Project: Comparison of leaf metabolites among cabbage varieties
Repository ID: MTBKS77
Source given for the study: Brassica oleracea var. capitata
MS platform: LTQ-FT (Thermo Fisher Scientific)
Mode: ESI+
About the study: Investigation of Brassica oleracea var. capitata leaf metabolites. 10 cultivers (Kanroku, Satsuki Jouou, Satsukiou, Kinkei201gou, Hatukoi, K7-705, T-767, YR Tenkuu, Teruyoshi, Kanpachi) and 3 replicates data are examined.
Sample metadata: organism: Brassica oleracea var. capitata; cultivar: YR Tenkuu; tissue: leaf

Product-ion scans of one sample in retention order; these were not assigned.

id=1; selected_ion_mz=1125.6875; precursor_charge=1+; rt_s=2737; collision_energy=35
|mz|Height [%]|
|:---|:---|
|1107.6775|21|
|1106.6141|24|
|1097.6277|2|
|1096.6443|3|
|1067.6274|82|
|1066.6108|100|
|1063.7808|2|
|1062.6810|1|
|1039.7329|3|
|1038.6642|4|
|996.6412|5|
|995.6438|8|
|994.6466|1|
|900.6234|1|
|899.5803|2|
|865.5167|2|
|864.5115|2|

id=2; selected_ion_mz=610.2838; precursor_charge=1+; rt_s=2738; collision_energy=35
|mz|Height [%]|
|:---|:---|
|592.3362|4|
|591.2741|2|
|578.2957|11|
|577.2985|20|
|449.2424|26|
|448.2000|100|
|437.3224|4|
|436.2188|14|
|434.0748|3|
|413.3396|2|
|398.3225|27|
|397.2631|94|
|380.2120|3|
|369.2410|2|
|368.2490|12|
|366.3682|5|
|365.2408|9|
|337.2296|2|
|236.1923|7|
|196.2106|2|
|195.1908|17|
|174.1576|3|

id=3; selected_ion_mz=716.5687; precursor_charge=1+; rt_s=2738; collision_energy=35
|mz|Height [%]|
|:---|:---|
|700.4564|4|
|699.4074|8|
|698.7634|5|
|697.9966|5|
|648.7203|1|
|642.9005|1|
|636.4481|1|
|618.2858|10|
|604.5622|2|
|603.5663|2|
|597.4789|2|
|575.0532|3|
|555.0113|1|
|554.4089|100|
|536.5663|17|
|519.4682|4|
|472.7401|2|
|455.0991|2|
|429.2277|2|
|387.1164|2|
|281.1139|2|

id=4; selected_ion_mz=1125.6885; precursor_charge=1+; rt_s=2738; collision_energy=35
|mz|Height [%]|
|:---|:---|
|1107.6256|23|
|1106.6426|22|
|1105.9962|1|
|1097.6552|3|
|1096.7212|3|
|1068.6313|1|
|1067.6244|90|
|1066.5630|100|
|1063.7535|1|
|1062.6543|1|
|1039.6404|3|
|1038.6718|3|
|996.7148|5|
|995.7358|6|
|995.0983|3|
|950.7023|1|
|900.6935|1|
|899.5112|2|
|865.5405|1|
|864.5426|3|

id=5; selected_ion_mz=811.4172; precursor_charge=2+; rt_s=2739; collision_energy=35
|mz|Height [%]|
|:---|:---|
|1222.6229|6|
|1221.6044|5|
|1166.5767|5|
|1165.4939|12|
|1164.5408|12|
|1066.5764|6|
|1065.4653|5|
|995.4926|3|
|994.3364|4|
|801.8804|3|
|793.8466|7|
|793.1777|5|
|789.1213|11|
|788.2502|19|
|737.5419|21|
|736.7387|100|
|727.9095|6|
|722.7531|15|
|680.9924|11|
|680.1267|42|
|666.2115|11|
|308.2426|3|

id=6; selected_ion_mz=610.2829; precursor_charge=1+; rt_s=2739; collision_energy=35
|mz|Height [%]|
|:---|:---|
|592.2325|4|
|591.3005|3|
|578.2748|9|
|577.2798|22|
|449.2452|28|
|448.2374|97|
|437.2603|4|
|436.1119|14|
|434.2260|3|
|398.2636|25|
|397.2716|100|
|380.2900|2|
|369.2469|2|
|368.1792|11|
|366.2775|4|
|365.2371|12|
|348.2889|2|
|236.1843|7|
|224.2827|3|
|195.1083|16|
|192.1845|2|
|174.2158|3|

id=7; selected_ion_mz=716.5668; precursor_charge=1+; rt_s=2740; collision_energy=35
|mz|Height [%]|
|:---|:---|
|699.3475|5|
|698.3093|4|
|680.6282|4|
|673.6492|2|
|672.8785|1|
|662.9797|2|
|637.1705|2|
|618.4039|9|
|604.5311|3|
|575.4127|5|
|554.9405|2|
|554.3236|100|
|551.1849|2|
|536.5421|11|
|503.2150|5|
|476.5704|2|
|445.1234|4|
|439.0899|3|
|435.3929|2|
|429.1146|2|
|371.1522|3|
|267.0592|2|

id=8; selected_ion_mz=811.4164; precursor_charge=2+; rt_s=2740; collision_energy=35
|mz|Height [%]|
|:---|:---|
|1222.6506|5|
|1221.5707|6|
|1165.5397|11|
|1164.5350|16|
|1066.5542|4|
|1065.5270|8|
|994.5164|3|
|801.6386|5|
|794.0107|4|
|793.0767|3|
|788.5401|12|
|787.7997|9|
|737.3941|20|
|736.6310|100|
|728.3622|3|
|727.7099|5|
|723.6092|4|
|722.6345|13|
|680.9482|9|
|680.0991|48|
|666.9368|3|
|666.0778|15|

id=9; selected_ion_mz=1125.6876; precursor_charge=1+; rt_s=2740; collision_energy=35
|mz|Height [%]|
|:---|:---|
|1107.6226|34|
|1106.6461|15|
|1097.7634|5|
|1096.6781|3|
|1068.6206|1|
|1067.6790|100|
|1066.7991|81|
|1065.9689|8|
|1063.7661|2|
|1062.5682|1|
|1039.7297|4|
|1038.6655|2|
|996.6379|7|
|995.7467|5|
|950.5809|1|
|900.5796|1|
|899.5502|2|
|865.5989|2|
|864.4825|3|

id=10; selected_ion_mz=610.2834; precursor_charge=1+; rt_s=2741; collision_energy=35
|mz|Height [%]|
|:---|:---|
|592.2612|3|
|591.2149|2|
|578.3264|9|
|577.2840|20|
|449.2365|22|
|448.1810|100|
|437.1777|3|
|436.1317|13|
|434.1003|2|
|413.3231|2|
|398.2921|24|
|397.2391|99|
|369.2602|2|
|368.1581|10|
|366.2345|5|
|365.2258|12|
|348.2891|2|
|336.2545|2|
|236.1526|6|
|224.2850|2|
|195.1131|15|
|192.1830|2|

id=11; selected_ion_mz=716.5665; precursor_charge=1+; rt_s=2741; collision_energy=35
|mz|Height [%]|
|:---|:---|
|698.0991|2|
|674.9032|3|
|659.5601|1|
|650.4566|1|
|635.4406|2|
|622.1318|1|
|619.4493|2|
|618.4598|6|
|604.4482|7|
|578.7925|3|
|554.4433|100|
|536.5544|12|
|478.9290|1|
|439.3213|3|
|431.9504|3|
|431.0922|1|
|429.1534|2|
|397.3043|2|
|392.9731|1|
|341.0720|3|
|296.9281|1|
|249.0052|2|

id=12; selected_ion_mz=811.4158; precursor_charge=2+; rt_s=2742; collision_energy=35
|mz|Height [%]|
|:---|:---|
|1223.6279|4|
|1222.5432|7|
|1221.6001|6|
|1166.5475|6|
|1165.5099|18|
|1164.4678|14|
|1066.5546|7|
|1065.4724|7|
|994.3737|4|
|793.5963|11|
|788.5883|26|
|787.7833|6|
|738.1407|3|
|737.0320|100|
|736.3253|46|
|728.1734|6|
|722.7224|14|
|681.4489|4|
|680.5086|49|
|679.8443|29|
|666.9274|6|
|666.1467|15|

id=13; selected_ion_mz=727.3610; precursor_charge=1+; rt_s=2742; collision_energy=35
|mz|Height [%]|
|:---|:---|
|710.1498|9|
|709.1367|20|
|681.6384|24|
|677.3231|16|
|671.3332|9|
|642.0822|18|
|629.5787|100|
|628.6512|45|
|615.4376|92|
|614.4239|42|
|612.3476|9|
|610.4077|13|
|609.2947|28|
|579.4817|17|
|577.3109|14|
|569.5119|9|
|546.3201|11|
|452.2746|12|
|442.0744|11|
|317.3278|18|
|267.1954|13|
|227.2109|18|

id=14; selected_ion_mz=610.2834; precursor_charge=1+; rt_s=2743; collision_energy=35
|mz|Height [%]|
|:---|:---|
|592.2341|2|
|591.3966|2|
|578.2874|9|
|577.2983|21|
|449.2375|22|
|448.1948|100|
|437.3224|4|
|436.1554|13|
|434.1913|2|
|413.2427|2|
|398.2695|28|
|397.2814|83|
|369.1788|3|
|368.1516|11|
|366.2480|4|
|365.2609|11|
|348.2015|2|
|236.1304|7|
|224.1305|3|
|196.1869|2|
|195.1049|14|
|174.1430|3|

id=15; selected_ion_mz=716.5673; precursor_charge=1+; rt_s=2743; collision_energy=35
|mz|Height [%]|
|:---|:---|
|699.3615|7|
|698.2621|3|
|688.3101|3|
|661.0803|2|
|640.6530|2|
|636.8031|2|
|618.4319|5|
|604.4406|6|
|575.5215|5|
|555.1946|2|
|554.3022|100|
|536.6337|6|
|529.7498|3|
|520.5411|2|
|519.2638|7|
|460.3142|2|
|429.0658|2|
|401.4305|3|
|371.0209|6|
|332.2073|2|
|282.1669|4|
|223.0973|4|

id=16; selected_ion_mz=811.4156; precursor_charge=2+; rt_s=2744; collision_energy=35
|mz|Height [%]|
|:---|:---|
|1222.6029|6|
|1221.5764|5|
|1166.7539|4|
|1165.6117|14|
|1164.4753|14|
|1066.4802|5|
|1065.5240|8|
|994.5171|4|
|801.9345|6|
|794.1712|7|
|793.2805|4|
|788.9566|5|
|788.2134|18|
|737.3969|20|
|736.6330|100|
|728.3652|4|
|727.6217|4|
|723.5662|4|
|722.6886|12|
|680.8895|8|
|680.1061|44|
|666.1772|15|

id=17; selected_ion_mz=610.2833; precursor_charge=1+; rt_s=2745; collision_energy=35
|mz|Height [%]|
|:---|:---|
|592.3287|3|
|591.4039|3|
|578.3350|14|
|577.2745|24|
|449.3229|31|
|448.2288|100|
|437.2403|3|
|436.1708|16|
|434.1346|3|
|398.3043|32|
|397.2905|96|
|380.2914|2|
|369.1648|4|
|368.2267|13|
|366.3369|6|
|365.1829|12|
|348.1359|2|
|236.1552|9|
|224.0946|3|
|195.0838|17|
|192.1717|2|
|174.1714|3|

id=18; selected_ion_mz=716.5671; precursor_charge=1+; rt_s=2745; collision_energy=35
|mz|Height [%]|
|:---|:---|
|698.6619|2|
|657.5034|1|
|618.4922|2|
|604.4677|8|
|586.3047|2|
|554.3494|100|
|551.1169|1|
|544.4984|2|
|536.5752|7|
|519.5070|1|
|500.7487|1|
|484.9866|2|
|444.9050|3|
|428.8406|1|
|423.3908|2|
|331.2125|1|

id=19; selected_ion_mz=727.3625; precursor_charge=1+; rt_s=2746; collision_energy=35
|mz|Height [%]|
|:---|:---|
|708.3515|26|
|681.3362|36|
|664.1923|49|
|655.8073|35|
|652.2369|36|
|632.2932|42|
|629.4302|100|
|628.1634|46|
|627.3831|22|
|616.5942|23|
|615.2390|52|
|614.1077|35|
|610.5110|21|
|596.4594|37|
|595.5085|35|
|585.8054|30|
|555.9296|55|
|519.5274|35|
|458.2404|20|
|455.2972|30|
|373.3568|34|
|305.3649|23|

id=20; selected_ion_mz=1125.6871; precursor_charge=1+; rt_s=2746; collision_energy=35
|mz|Height [%]|
|:---|:---|
|1107.6992|27|
|1106.7974|19|
|1106.0865|2|
|1097.8210|4|
|1096.7850|3|
|1067.6826|100|
|1066.8350|78|
|1066.1206|15|
|1063.6792|1|
|1062.6924|1|
|1039.6891|4|
|1038.6777|2|
|996.7173|7|
|995.7451|5|
|994.8628|1|
|950.7994|1|
|900.6489|2|
|899.6368|2|
|865.5377|2|
|864.5491|2|

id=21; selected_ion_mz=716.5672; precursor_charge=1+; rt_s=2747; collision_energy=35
|mz|Height [%]|
|:---|:---|
|705.6969|2|
|700.7697|5|
|699.5541|4|
|698.4266|2|
|626.9830|1|
|618.6039|6|
|607.4446|1|
|604.7705|6|
|603.9321|4|
|589.7344|2|
|575.2759|2|
|555.0193|1|
|554.2956|100|
|536.5481|12|
|519.5723|1|
|503.3871|3|
|501.4352|2|
|454.9919|1|
|428.7774|2|
|340.9433|4|
|267.0754|2|

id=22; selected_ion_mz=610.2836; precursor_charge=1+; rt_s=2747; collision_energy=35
|mz|Height [%]|
|:---|:---|
|592.2240|4|
|578.3892|7|
|577.2801|25|
|449.2017|24|
|448.2274|98|
|437.1812|3|
|436.0880|15|
|434.2939|3|
|413.3595|2|
|398.3680|23|
|397.2610|100|
|380.2767|2|
|369.3369|2|
|368.2265|10|
|366.2462|5|
|365.2489|12|
|336.2321|2|
|236.1630|9|
|224.2559|2|
|195.1067|14|
|192.1777|2|
|174.1320|3|

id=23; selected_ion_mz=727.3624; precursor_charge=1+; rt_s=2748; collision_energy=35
|mz|Height [%]|
|:---|:---|
|709.5415|34|
|708.5560|100|
|694.6664|35|
|688.7049|28|
|681.6108|46|
|666.5594|38|
|644.6638|46|
|629.5606|41|
|628.4736|88|
|617.6924|42|
|615.6402|22|
|614.8342|60|
|613.5765|38|
|597.3869|31|
|550.4261|21|
|511.2734|32|
|502.9705|23|
|447.3748|26|
|443.9040|22|
|443.2124|60|
|391.2455|45|
|316.9459|47|

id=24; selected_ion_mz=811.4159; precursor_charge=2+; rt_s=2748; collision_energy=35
|mz|Height [%]|
|:---|:---|
|1222.7042|10|
|1221.6440|6|
|1166.6031|6|
|1165.5425|22|
|1164.5337|11|
|1066.5298|6|
|1065.5010|7|
|994.5186|4|
|802.0639|6|
|793.3812|8|
|788.6923|21|
|787.7580|6|
|737.4564|36|
|736.6553|100|
|728.4676|4|
|727.6920|4|
|723.6183|4|
|722.8307|17|
|680.9326|15|
|680.1573|47|
|667.0189|5|
|666.1912|20|

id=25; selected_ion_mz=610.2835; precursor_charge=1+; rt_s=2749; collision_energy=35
|mz|Height [%]|
|:---|:---|
|592.2273|3|
|591.2932|2|
|578.3536|9|
|577.2952|23|
|449.1854|25|
|448.1921|93|
|437.1486|3|
|436.1465|14|
|434.1863|3|
|398.2442|26|
|397.2004|100|
|380.3690|2|
|369.2880|3|
|368.2464|8|
|366.2800|4|
|365.2484|12|
|336.2012|2|
|236.1662|8|
|224.1880|3|
|196.2253|2|
|195.0547|14|
|174.1112|3|

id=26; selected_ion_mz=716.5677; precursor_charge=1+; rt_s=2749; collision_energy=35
|mz|Height [%]|
|:---|:---|
|699.4500|1|
|698.4030|5|
|687.8140|4|
|685.1364|4|
|675.4471|2|
|658.6096|2|
|656.8975|2|
|636.4000|2|
|618.5175|11|
|554.3972|100|
|548.3226|1|
|536.6425|7|
|503.0079|3|
|479.2187|2|
|445.0131|1|
|429.2791|2|
|391.3530|2|
|355.3524|2|
|304.1238|1|
|286.9341|2|
|266.8138|1|
|221.0685|3|

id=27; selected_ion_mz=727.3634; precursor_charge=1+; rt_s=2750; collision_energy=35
|mz|Height [%]|
|:---|:---|
|709.6211|49|
|708.9792|48|
|695.2905|11|
|666.3387|14|
|641.4901|16|
|630.4210|25|
|629.4672|72|
|628.4109|57|
|615.0676|78|
|614.1945|100|
|610.5420|28|
|555.5702|23|
|516.2973|16|
|485.2750|18|
|453.2955|13|
|340.7034|14|
|338.2265|12|
|335.2838|35|
|306.2343|21|
|282.9880|11|
|254.2344|18|
|247.1619|38|

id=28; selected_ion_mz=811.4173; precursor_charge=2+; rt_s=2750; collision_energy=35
|mz|Height [%]|
|:---|:---|
|1222.6036|6|
|1221.6801|5|
|1166.5757|7|
|1165.5193|13|
|1164.5342|13|
|1066.5660|7|
|1065.5214|4|
|995.3940|4|
|801.8370|4|
|794.1309|4|
|793.2556|5|
|789.0091|4|
|788.3208|18|
|737.5087|19|
|736.7490|100|
|728.6554|4|
|723.4062|4|
|722.7032|11|
|681.2706|5|
|680.3048|52|
|666.5413|8|
|665.8874|6|

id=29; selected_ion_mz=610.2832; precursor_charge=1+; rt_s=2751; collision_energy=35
|mz|Height [%]|
|:---|:---|
|592.3209|3|
|591.3204|2|
|578.3951|12|
|577.3135|20|
|449.2015|33|
|448.1678|100|
|437.2586|3|
|436.1532|14|
|434.2327|2|
|404.1566|2|
|398.2450|34|
|397.2453|93|
|369.2328|3|
|368.2043|10|
|366.3138|5|
|365.2172|11|
|337.3123|2|
|336.3354|2|
|236.2275|7|
|224.1505|3|
|195.0679|14|
|174.2225|3|

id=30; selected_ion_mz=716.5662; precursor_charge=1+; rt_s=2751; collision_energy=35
|mz|Height [%]|
|:---|:---|
|699.4827|2|
|686.0139|4|
|684.5346|2|
|659.9318|2|
|648.7599|1|
|631.2394|1|
|618.3526|17|
|604.3857|6|
|598.1262|2|
|575.5449|2|
|554.3008|100|
|536.5956|13|
|519.1783|3|
|517.4291|2|
|510.3650|1|
|507.2763|1|
|450.7552|1|
|445.0049|2|
|428.9550|6|
|354.8575|6|
|340.9747|1|
|292.3019|2|

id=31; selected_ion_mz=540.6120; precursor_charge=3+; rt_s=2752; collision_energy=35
|mz|Height [%]|
|:---|:---|
|736.6078|77|
|697.4551|17|
|681.2250|21|
|626.3067|27|
|523.2193|31|
|513.2844|16|
|512.2693|14|
|505.4816|22|
|489.5953|40|
|481.0961|49|
|471.8322|15|
|466.3351|27|
|460.2091|50|
|452.1943|48|
|438.3635|12|
|430.1867|8|
|351.2407|9|
|327.2504|100|
|315.3624|9|
|300.6674|29|
|296.1304|22|
|257.2471|9|

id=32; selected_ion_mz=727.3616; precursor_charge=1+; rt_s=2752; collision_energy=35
|mz|Height [%]|
|:---|:---|
|709.6079|10|
|682.5289|24|
|681.6351|10|
|679.9849|13|
|650.1887|20|
|647.5737|26|
|629.5532|64|
|628.5410|22|
|615.0538|100|
|610.7152|22|
|608.2858|13|
|598.2553|12|
|585.4003|15|
|555.7335|16|
|510.4418|17|
|488.1237|19|
|486.9692|20|
|470.3875|9|
|417.4938|16|
|397.0063|16|
|345.1075|10|
|264.8850|10|

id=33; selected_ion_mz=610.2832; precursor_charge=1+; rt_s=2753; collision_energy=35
|mz|Height [%]|
|:---|:---|
|592.2429|4|
|591.2533|2|
|578.2646|8|
|577.2825|22|
|449.2430|24|
|448.1674|100|
|437.2640|3|
|436.1205|14|
|434.2316|3|
|398.2653|24|
|397.2518|97|
|380.2857|2|
|369.3223|3|
|368.2446|11|
|366.2373|5|
|365.2404|11|
|348.2833|2|
|236.1673|7|
|224.2744|3|
|196.1936|2|
|195.1285|15|
|174.2146|3|

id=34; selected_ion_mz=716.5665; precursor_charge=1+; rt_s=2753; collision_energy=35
|mz|Height [%]|
|:---|:---|
|699.5114|1|
|698.7897|3|
|674.8784|3|
|665.8715|1|
|630.4679|3|
|618.5712|3|
|604.6791|3|
|603.9556|3|
|602.5081|2|
|586.5859|2|
|573.4722|2|
|554.3762|100|
|536.6976|4|
|523.4481|4|
|503.2437|2|
|477.0080|2|
|466.0662|2|
|447.2974|2|
|371.1129|4|
|358.6765|1|
|341.0523|3|
|207.1258|2|

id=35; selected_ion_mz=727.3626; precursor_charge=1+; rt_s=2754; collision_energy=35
|mz|Height [%]|
|:---|:---|
|709.5018|40|
|708.8394|41|
|704.6779|30|
|690.4898|26|
|681.8453|18|
|641.4365|20|
|629.5003|62|
|628.5004|57|
|615.6494|100|
|614.4540|29|
|613.1771|23|
|610.4766|73|
|609.1682|36|
|605.4260|16|
|585.5189|11|
|506.2034|13|
|504.3442|12|
|450.2701|16|
|416.3622|14|
|396.1783|23|
|353.1124|28|
|335.3474|16|

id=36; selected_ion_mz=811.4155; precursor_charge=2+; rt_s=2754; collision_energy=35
|mz|Height [%]|
|:---|:---|
|1222.5492|6|
|1221.5574|10|
|1166.5591|7|
|1165.5161|18|
|1164.5695|24|
|1066.5785|9|
|1065.4547|9|
|994.4016|7|
|802.1677|7|
|794.0278|8|
|793.1125|9|
|788.5541|22|
|787.8367|12|
|736.9849|100|
|736.3715|81|
|727.8885|9|
|723.4972|4|
|722.6016|19|
|680.9921|16|
|680.1093|67|
|667.0655|4|
|666.1509|22|

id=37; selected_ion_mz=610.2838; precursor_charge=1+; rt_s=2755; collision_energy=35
|mz|Height [%]|
|:---|:---|
|592.3248|4|
|591.4687|2|
|578.2840|9|
|577.3113|23|
|449.2421|23|
|448.2214|97|
|437.2743|3|
|436.1050|13|
|434.1864|2|
|404.1157|2|
|398.2764|27|
|397.2755|100|
|380.2687|2|
|369.2465|3|
|368.1609|11|
|366.2495|4|
|365.2123|11|
|336.2907|2|
|236.1773|7|
|224.2395|3|
|195.1185|16|
|174.1508|3|

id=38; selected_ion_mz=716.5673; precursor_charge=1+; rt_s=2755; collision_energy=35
|mz|Height [%]|
|:---|:---|
|699.1837|4|
|698.4492|5|
|618.5086|15|
|604.3860|7|
|588.7610|2|
|586.7111|2|
|575.2956|5|
|570.5334|2|
|554.4445|100|
|536.6006|7|
|529.4299|2|
|507.5533|2|
|503.3022|4|
|472.2637|2|
|444.8599|3|
|428.9355|7|
|411.2188|3|
|371.0464|4|
|355.0362|5|
|348.2179|2|
|341.2116|4|
|306.2614|2|

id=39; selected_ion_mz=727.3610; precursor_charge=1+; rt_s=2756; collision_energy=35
|mz|Height [%]|
|:---|:---|
|709.3348|19|
|671.6581|13|
|668.5786|32|
|667.3666|11|
|666.3820|11|
|629.6447|100|
|628.5691|53|
|615.3283|12|
|614.4150|41|
|612.6457|8|
|611.3110|9|
|610.3725|34|
|609.1273|29|
|596.3929|8|
|515.5409|12|
|500.4279|14|
|493.0034|10|
|471.1310|12|
|373.2296|7|
|371.3899|7|
|363.2654|19|
|316.9638|13|

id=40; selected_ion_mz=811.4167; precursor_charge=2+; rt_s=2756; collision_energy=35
|mz|Height [%]|
|:---|:---|
|1222.6675|5|
|1221.5438|5|
|1165.6163|11|
|1164.5575|14|
|1066.4980|4|
|1065.5243|5|
|995.4125|3|
|994.4507|4|
|801.6821|5|
|794.0850|5|
|793.1610|6|
|788.5902|14|
|787.8491|9|
|737.4529|21|
|736.5992|100|
|727.8010|3|
|723.1303|10|
|722.3824|6|
|680.9288|10|
|680.0965|48|
|666.5552|8|
|665.8376|9|

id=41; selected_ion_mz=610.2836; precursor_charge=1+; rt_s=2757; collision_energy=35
|mz|Height [%]|
|:---|:---|
|592.2636|4|
|578.3307|8|
|577.2695|24|
|449.2999|22|
|448.1614|100|
|437.2576|4|
|436.1506|14|
|434.1671|3|
|413.2875|2|
|404.1996|2|
|398.2358|24|
|397.2969|97|
|369.2184|2|
|368.2599|11|
|366.3135|4|
|365.2180|13|
|348.2366|2|
|336.2099|2|
|236.1635|7|
|224.1132|3|
|195.0877|16|
|192.1712|2|

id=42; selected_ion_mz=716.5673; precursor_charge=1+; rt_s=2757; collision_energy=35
|mz|Height [%]|
|:---|:---|
|699.3525|4|
|698.6170|4|
|690.4846|2|
|622.5185|4|
|618.4917|2|
|604.2243|15|
|575.0256|2|
|571.3134|3|
|555.1160|2|
|554.3949|100|
|538.6052|2|
|536.5448|15|
|503.1887|3|
|491.0547|1|
|476.1884|2|
|444.9933|3|
|429.1279|4|
|415.0892|2|
|390.4238|2|
|371.1490|2|
|276.1408|2|
|223.2837|1|

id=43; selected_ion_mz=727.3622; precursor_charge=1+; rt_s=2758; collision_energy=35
|mz|Height [%]|
|:---|:---|
|709.6108|22|
|708.4680|29|
|704.6434|32|
|699.3723|29|
|685.6797|13|
|681.7307|13|
|632.4306|12|
|629.5622|87|
|628.4713|36|
|615.4034|100|
|614.1472|41|
|584.5318|15|
|565.3055|24|
|524.3058|14|
|517.0198|15|
|457.2972|11|
|447.1223|11|
|378.0841|13|
|370.1081|17|
|356.8896|13|
|349.2173|11|
|326.1019|15|

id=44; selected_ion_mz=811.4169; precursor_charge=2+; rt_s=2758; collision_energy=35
|mz|Height [%]|
|:---|:---|
|1222.5850|6|
|1221.5547|6|
|1166.6586|3|
|1165.5714|14|
|1164.5314|10|
|1066.5558|5|
|1065.4971|7|
|801.8146|3|
|794.5308|4|
|793.8676|5|
|793.1304|4|
|789.0638|5|
|788.3015|18|
|737.4517|25|
|736.6870|100|
|727.7228|4|
|723.5886|3|
|722.7761|14|
|680.9785|14|
|680.1328|48|
|666.2238|11|
|308.3473|3|

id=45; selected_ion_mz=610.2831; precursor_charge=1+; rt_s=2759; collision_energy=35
|mz|Height [%]|
|:---|:---|
|592.2917|3|
|591.3573|2|
|578.2774|10|
|577.2316|24|
|449.3334|26|
|448.2335|100|
|437.3049|4|
|436.2281|14|
|435.4177|2|
|434.1530|3|
|398.2455|31|
|397.2483|92|
|369.3002|2|
|368.1602|12|
|366.2032|4|
|365.2447|12|
|337.2578|2|
|236.2187|7|
|224.1258|2|
|196.2025|3|
|195.1656|16|
|192.2426|2|

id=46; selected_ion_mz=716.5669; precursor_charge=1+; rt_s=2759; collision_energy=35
|mz|Height [%]|
|:---|:---|
|699.9990|5|
|699.2665|3|
|698.4601|11|
|666.5960|6|
|641.8930|2|
|631.3267|4|
|618.5657|12|
|608.4762|5|
|604.5702|8|
|603.4466|3|
|575.4169|12|
|554.4415|100|
|536.4139|13|
|517.1826|4|
|504.2994|4|
|503.2502|5|
|454.7957|2|
|445.1859|7|
|428.8826|11|
|371.1937|6|
|355.3715|3|
|340.9282|3|

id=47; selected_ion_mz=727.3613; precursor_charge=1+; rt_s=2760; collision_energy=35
|mz|Height [%]|
|:---|:---|
|709.3513|23|
|708.5681|38|
|685.5368|21|
|659.3079|23|
|642.2249|19|
|629.6357|96|
|628.3983|44|
|627.7678|19|
|624.5077|34|
|615.5743|100|
|614.6806|34|
|610.5511|57|
|609.2531|51|
|601.0975|63|
|598.2951|39|
|597.6124|32|
|596.4902|26|
|564.6054|20|
|494.4921|22|
|463.4159|24|
|415.6931|40|
|345.2068|32|

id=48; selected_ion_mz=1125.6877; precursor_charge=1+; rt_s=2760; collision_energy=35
|mz|Height [%]|
|:---|:---|
|1108.7085|1|
|1107.6499|29|
|1106.6157|18|
|1097.8035|3|
|1096.7823|3|
|1068.7545|1|
|1067.6870|100|
|1066.7753|88|
|1065.9253|11|
|1063.7368|1|
|1062.6608|1|
|1039.5997|3|
|1038.6593|3|
|996.5933|8|
|995.6217|6|
|994.9614|1|
|950.5659|2|
|900.6705|2|
|899.5038|2|
|882.5437|1|
|865.5736|2|
|864.4766|2|

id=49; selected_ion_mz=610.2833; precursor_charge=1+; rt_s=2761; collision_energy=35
|mz|Height [%]|
|:---|:---|
|592.2902|3|
|591.3739|2|
|578.3578|9|
|577.2717|24|
|449.2946|27|
|448.2394|99|
|437.1433|3|
|436.2136|15|
|434.2214|3|
|398.2407|24|
|397.2484|100|
|369.2527|3|
|368.1395|12|
|366.2192|5|
|365.2209|12|
|348.2100|1|
|333.3215|1|
|236.2085|7|
|224.2265|2|
|196.1350|1|
|195.1229|15|
|174.2074|3|

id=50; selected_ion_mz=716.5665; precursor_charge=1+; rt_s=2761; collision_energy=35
|mz|Height [%]|
|:---|:---|
|698.6212|9|
|624.9903|3|
|604.2215|7|
|595.2680|2|
|588.4748|3|
|586.3205|2|
|575.4150|3|
|573.2178|4|
|554.4125|100|
|536.4482|11|
|460.2812|3|
|458.3781|3|
|444.7108|2|
|438.3801|3|
|428.9016|2|
|423.8221|4|
|375.9010|3|
|371.0374|4|
|355.2307|3|
|340.9864|4|
|281.0486|4|
|223.1803|3|

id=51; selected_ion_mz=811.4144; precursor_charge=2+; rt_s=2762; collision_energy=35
|mz|Height [%]|
|:---|:---|
|1222.6932|6|
|1221.5835|12|
|1166.5137|5|
|1165.5378|17|
|1164.5491|20|
|1066.4429|7|
|1065.3523|11|
|994.3357|5|
|801.6248|7|
|794.0659|8|
|793.1315|8|
|789.0020|6|
|788.1951|26|
|737.0363|100|
|736.3449|79|
|727.6291|7|
|723.4028|4|
|722.6076|18|
|680.9828|13|
|680.0891|68|
|666.5063|12|
|665.8133|9|

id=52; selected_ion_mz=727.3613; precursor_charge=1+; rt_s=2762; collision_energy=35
|mz|Height [%]|
|:---|:---|
|717.7803|12|
|709.4341|41|
|708.4279|14|
|698.1683|12|
|677.1465|14|
|629.4709|100|
|628.4722|40|
|627.3335|10|
|615.3652|52|
|614.3376|21|
|610.0026|21|
|583.4951|30|
|577.8743|9|
|565.3652|12|
|525.3491|21|
|511.4138|21|
|506.8777|17|
|473.3795|10|
|418.0127|10|
|367.0273|9|
|327.2480|12|
|257.0690|12|

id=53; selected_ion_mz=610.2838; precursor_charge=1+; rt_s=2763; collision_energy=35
|mz|Height [%]|
|:---|:---|
|592.3068|3|
|591.2759|3|
|578.2921|10|
|577.2739|22|
|449.2182|26|
|448.2316|100|
|437.2200|4|
|436.1452|15|
|434.2590|3|
|398.2509|28|
|397.2828|92|
|369.2258|2|
|368.1748|11|
|366.3078|4|
|365.2075|13|
|337.2529|2|
|336.3203|2|
|236.1755|5|
|224.2319|2|
|196.1298|2|
|195.2021|13|
|192.1232|2|

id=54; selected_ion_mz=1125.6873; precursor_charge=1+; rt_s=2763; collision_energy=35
|mz|Height [%]|
|:---|:---|
|1107.6545|25|
|1106.5706|14|
|1097.8022|4|
|1096.9830|2|
|1068.5150|1|
|1067.6251|100|
|1066.6118|74|
|1063.7456|2|
|1039.6105|4|
|1038.6658|2|
|996.7012|6|
|995.6615|6|
|899.5033|2|
|865.5299|1|
|864.4974|2|

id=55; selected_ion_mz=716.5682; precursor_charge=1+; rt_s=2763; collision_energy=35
|mz|Height [%]|
|:---|:---|
|700.4500|4|
|684.9460|9|
|673.4076|5|
|618.5247|25|
|604.5419|4|
|596.0934|4|
|570.5822|7|
|565.6401|4|
|555.1219|2|
|554.4111|100|
|536.4818|12|
|505.2323|5|
|503.2946|4|
|472.5166|4|
|444.7347|3|
|438.3192|3|
|437.1858|6|
|429.1820|18|
|397.3540|5|
|371.0634|4|
|367.3812|3|
|341.0623|3|

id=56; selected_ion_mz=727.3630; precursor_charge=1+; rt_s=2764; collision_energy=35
|mz|Height [%]|
|:---|:---|
|713.3539|32|
|711.6044|41|
|709.3193|58|
|708.3740|41|
|660.4489|33|
|646.7855|38|
|629.4183|58|
|628.5911|100|
|615.6640|59|
|614.2136|40|
|613.4222|28|
|610.4370|66|
|609.1199|48|
|597.4785|48|
|590.9242|33|
|566.7714|51|
|508.4376|29|
|481.1627|27|
|447.1631|26|
|441.9768|33|
|327.1850|25|
|317.2322|88|

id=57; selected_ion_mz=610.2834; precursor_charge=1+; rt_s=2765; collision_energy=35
|mz|Height [%]|
|:---|:---|
|592.2650|2|
|591.2431|3|
|578.3453|12|
|577.2177|20|
|449.2328|34|
|448.2003|100|
|437.3003|5|
|436.1282|16|
|434.2333|3|
|398.2288|36|
|397.2070|98|
|380.2261|3|
|369.3093|4|
|368.2236|12|
|367.3525|2|
|366.2194|5|
|365.1776|11|
|336.2407|2|
|236.2060|7|
|196.1586|2|
|195.1140|15|
|192.1695|2|

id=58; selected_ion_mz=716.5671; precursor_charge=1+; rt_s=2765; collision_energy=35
|mz|Height [%]|
|:---|:---|
|698.6597|13|
|689.5063|4|
|654.2115|2|
|642.8143|2|
|631.5425|3|
|618.3737|31|
|607.4138|3|
|604.3649|5|
|596.3543|2|
|582.5316|3|
|575.4059|4|
|555.0159|2|
|554.3735|100|
|536.8858|4|
|536.2719|12|
|522.4646|5|
|477.1451|4|
|445.1309|13|
|438.4377|3|
|429.0666|8|
|354.9683|5|
|341.1051|5|

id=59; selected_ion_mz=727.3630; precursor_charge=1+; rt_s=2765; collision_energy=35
|mz|Height [%]|
|:---|:---|
|709.6487|59|
|708.6688|100|
|646.3234|16|
|629.3107|72|
|628.6748|87|
|615.4444|48|
|614.5266|44|
|613.2058|26|
|610.3519|23|
|582.8712|20|
|569.2411|25|
|494.4066|26|
|485.5840|15|
|475.0618|13|
|473.4114|15|
|467.3551|14|
|442.2289|24|
|397.1098|13|
|372.3351|12|
|327.2209|20|
|317.3278|34|
|277.0455|11|

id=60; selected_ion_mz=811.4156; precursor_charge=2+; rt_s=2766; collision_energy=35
|mz|Height [%]|
|:---|:---|
|1223.5151|5|
|1222.5907|8|
|1221.6530|4|
|1166.6886|6|
|1165.5992|19|
|1164.5487|9|
|1066.5068|7|
|1065.4337|5|
|995.5386|4|
|801.7348|5|
|793.5744|8|
|789.0046|4|
|788.3080|18|
|737.4728|28|
|736.7048|100|
|727.8399|3|
|723.1474|10|
|722.4230|4|
|681.5412|3|
|680.9001|11|
|680.1561|51|
|666.1686|12|

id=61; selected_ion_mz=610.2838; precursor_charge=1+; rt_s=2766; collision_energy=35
|mz|Height [%]|
|:---|:---|
|593.2788|2|
|592.2894|3|
|578.2519|13|
|577.2906|22|
|449.2893|36|
|448.1757|100|
|437.2271|3|
|436.0778|18|
|434.2817|3|
|413.3966|3|
|404.2439|2|
|398.2451|38|
|397.2114|91|
|369.2622|4|
|368.1713|11|
|366.3132|9|
|365.2635|11|
|336.2908|2|
|236.1364|8|
|224.2131|3|
|196.0859|3|
|195.0352|17|

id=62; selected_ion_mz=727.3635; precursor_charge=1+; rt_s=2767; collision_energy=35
|mz|Height [%]|
|:---|:---|
|710.5986|38|
|709.1458|83|
|693.5220|37|
|686.3561|25|
|681.4913|38|
|646.7189|18|
|643.7852|57|
|629.5091|100|
|628.5784|19|
|615.5222|95|
|609.1866|20|
|606.9561|28|
|573.3821|18|
|554.5009|51|
|530.3259|16|
|500.2650|42|
|479.6661|23|
|467.4261|16|
|431.2219|22|
|429.1213|32|
|328.2581|25|
|257.1644|15|

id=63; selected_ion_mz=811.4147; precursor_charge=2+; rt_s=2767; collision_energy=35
|mz|Height [%]|
|:---|:---|
|1222.5918|4|
|1221.5751|7|
|1166.4633|4|
|1165.5386|13|
|1164.5284|15|
|1066.5049|4|
|1065.5387|7|
|995.4799|4|
|994.4835|4|
|801.7974|5|
|793.9267|3|
|793.1810|7|
|788.5915|14|
|787.8697|10|
|737.5596|13|
|736.6609|100|
|728.1140|6|
|722.7147|11|
|680.9512|10|
|680.0366|50|
|666.0903|14|
|308.3135|3|
